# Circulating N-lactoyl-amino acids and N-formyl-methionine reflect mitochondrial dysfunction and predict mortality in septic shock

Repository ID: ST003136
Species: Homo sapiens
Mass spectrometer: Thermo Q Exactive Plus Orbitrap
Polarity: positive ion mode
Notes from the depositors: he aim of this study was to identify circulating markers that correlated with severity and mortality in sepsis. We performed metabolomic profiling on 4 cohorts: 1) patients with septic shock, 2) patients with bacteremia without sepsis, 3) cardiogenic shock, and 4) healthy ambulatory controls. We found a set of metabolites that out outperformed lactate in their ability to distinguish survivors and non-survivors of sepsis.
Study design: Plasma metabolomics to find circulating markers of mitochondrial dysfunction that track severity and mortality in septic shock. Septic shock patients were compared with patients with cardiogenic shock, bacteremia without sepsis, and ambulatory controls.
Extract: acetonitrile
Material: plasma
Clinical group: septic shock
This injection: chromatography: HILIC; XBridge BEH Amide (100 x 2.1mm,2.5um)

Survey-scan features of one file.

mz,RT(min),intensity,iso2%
91.054,4.74,6.3e5,-
88.076,4.74,4.0e5,-
233.063,4.74,3.8e5,-
178.086,4.74,1.9e5,-
277.089,4.74,1.7e5,-
271.074,4.74,1.7e5,-
358.113,4.74,1.4e5,-
277.212,4.74,8.9e4,-
475.172,4.74,8.1e4,-
188.070,4.74,6.8e4,-
411.049,4.76,9.3e5,-
95.049,4.76,6.2e5,-
244.079,4.76,5.1e5,-
226.045,4.76,4.6e5,-
396.069,4.76,4.4e5,-
417.161,4.76,2.9e5,-
293.056,4.76,2.7e5,-
402.077,4.76,2.1e5,-
228.010,4.76,1.9e5,-
237.087,4.76,1.7e5,-
169.058,4.76,1.6e5,-
126.066,4.76,1.5e5,-
243.183,4.76,1.4e5,-
108.044,4.76,8.7e4,-
539.187,4.78,1.2e6,-
134.117,4.78,8.3e5,-
241.079,4.78,7.6e5,-
246.095,4.78,6.3e5,-
180.049,4.78,5.7e5,-
348.068,4.78,4.2e5,-
183.078,4.78,2.8e5,-
148.114,4.78,2.4e5,-
203.052,4.78,2.2e5,-
132.044,4.78,1.9e5,-
258.108,4.78,1.8e5,-
507.161,4.78,1.6e5,-
103.054,4.78,1.6e5,-
146.060,4.78,1.0e5,-
92.057,4.78,9.9e4,-
109.065,4.78,8.4e4,-
